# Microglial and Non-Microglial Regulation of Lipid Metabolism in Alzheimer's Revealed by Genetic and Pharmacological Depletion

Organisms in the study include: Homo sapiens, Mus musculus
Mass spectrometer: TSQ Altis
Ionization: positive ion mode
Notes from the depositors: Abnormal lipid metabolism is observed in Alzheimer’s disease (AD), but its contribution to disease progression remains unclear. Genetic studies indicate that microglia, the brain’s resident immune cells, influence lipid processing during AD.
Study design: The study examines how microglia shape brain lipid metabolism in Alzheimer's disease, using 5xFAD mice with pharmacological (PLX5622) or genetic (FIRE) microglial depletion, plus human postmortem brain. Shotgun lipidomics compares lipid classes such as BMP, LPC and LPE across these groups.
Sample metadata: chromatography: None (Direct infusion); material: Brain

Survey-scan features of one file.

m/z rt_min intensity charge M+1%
944.0 6.54 2.4e5 - -
720.3 6.54 2.4e5 - -
613.8 6.55 3.3e5 - -
628.8 6.55 3.0e5 - -
893.9 6.55 2.8e5 - -
984.0 6.55 2.6e5 - -
654.1 6.55 2.6e5 - -
630.7 6.55 2.6e5 - -
993.5 6.55 2.6e5 - -
877.0 6.55 1.5e5 - -
890.0 6.57 3.3e5 - -
703.0 6.57 3.1e5 - -
620.1 6.57 3.0e5 - -
922.1 6.57 2.9e5 - -
663.3 6.58 3.2e5 - -
610.7 6.58 2.9e5 - -
627.5 6.58 2.8e5 - -
918.2 6.58 2.8e5 - -
676.6 6.58 2.7e5 - -
992.5 6.58 2.5e5 - -
668.6 6.58 2.2e5 - -
616.6 6.59 2.6e5 - -
612.4 6.59 2.5e5 - -
858.7 6.61 3.1e5 - -
617.3 6.61 3.1e5 - -
963.7 6.61 3.0e5 - -
966.1 6.61 3.0e5 - -
968.3 6.61 3.0e5 - -
656.9 6.61 2.8e5 - -
643.8 6.61 2.5e5 - -
972.3 6.62 3.3e5 - -
900.4 6.62 3.1e5 - -
623.2 6.62 3.1e5 - -
953.2 6.62 2.9e5 - -
714.9 6.62 2.6e5 - -
957.0 6.62 2.3e5 - -
976.9 6.62 2.2e5 - -
628.2 6.62 2.0e5 - -
973.0 6.62 1.9e5 - -
732.2 6.63 3.4e5 - -
901.8 6.63 3.4e5 - -
961.9 6.63 3.3e5 - -
912.3 6.63 3.2e5 - -
660.0 6.63 2.8e5 - -
933.6 6.63 2.7e5 - -
970.0 6.63 2.6e5 1 95
690.7 6.63 2.5e5 - -
685.0 6.63 2.3e5 - -
925.7 6.65 3.2e5 - -
989.6 6.65 3.1e5 - -
972.7 6.65 2.7e5 - -
662.0 6.66 3.4e5 - -
727.1 6.66 3.1e5 - -
864.0 6.66 2.8e5 - -
982.7 6.66 2.7e5 - -
691.3 6.66 2.4e5 - -
979.2 6.66 2.1e5 - -
859.8 6.66 2.1e5 - -
999.0 6.66 1.8e5 - -
853.7 6.67 3.3e5 - -
896.0 6.67 3.2e5 - -
702.2 6.67 3.0e5 - -
963.3 6.67 2.6e5 - -
672.9 6.67 2.5e5 - -
886.1 6.67 2.3e5 - -
969.1 6.67 2.1e5 - -
928.1 6.69 3.0e5 - -
961.2 6.69 2.9e5 - -
875.9 6.69 2.6e5 - -
933.3 6.69 2.6e5 - -
601.8 6.70 3.3e5 - -
976.0 6.70 2.5e5 - -
830.2 6.71 3.0e5 - -
642.6 6.71 2.8e5 - -
990.0 6.71 2.6e5 - -
926.2 6.71 2.4e5 - -
720.4 6.71 2.1e5 - -
964.9 6.71 1.8e5 - -
629.8 6.73 2.4e5 - -
972.0 6.73 2.4e5 - -
839.3 6.74 3.2e5 - -
902.3 6.74 3.1e5 - -
903.0 6.74 2.8e5 - -
952.0 6.74 2.8e5 - -
621.0 6.74 2.6e5 - -
995.2 6.74 2.2e5 - -
915.0 6.74 1.8e5 - -
912.7 6.75 3.0e5 - -
638.1 6.75 3.0e5 - -
868.8 6.77 2.7e5 - -
615.7 6.77 2.6e5 - -
878.9 6.77 2.6e5 1 81
918.1 6.78 3.2e5 - -
899.9 6.78 2.0e5 - -
728.0 6.78 1.8e5 - -
996.0 6.79 1.6e5 - -
663.9 6.81 3.2e5 - -
997.7 6.81 2.8e5 1 81
865.9 6.81 2.6e5 - -
720.0 6.81 2.4e5 - -
974.2 6.82 2.6e5 - -
893.9 6.82 2.5e5 - -
886.5 6.83 3.2e5 - -
720.8 6.83 3.0e5 - -
623.1 6.83 2.5e5 - -
994.0 6.83 2.4e5 - -
704.6 6.86 3.1e5 - -
960.8 6.86 2.4e5 - -
609.0 6.87 3.2e5 - -
922.3 6.87 2.6e5 - -
982.0 6.87 2.3e5 - -
871.0 6.89 3.3e5 - -
928.4 6.89 2.0e5 - -
674.0 6.90 3.0e5 - -
706.8 6.90 2.9e5 - -
703.1 6.90 2.7e5 - -
611.7 6.91 2.7e5 - -
851.1 6.93 2.8e5 - -
622.9 6.93 2.8e5 - -
990.0 6.93 2.2e5 - -
847.0 6.95 3.2e5 - -
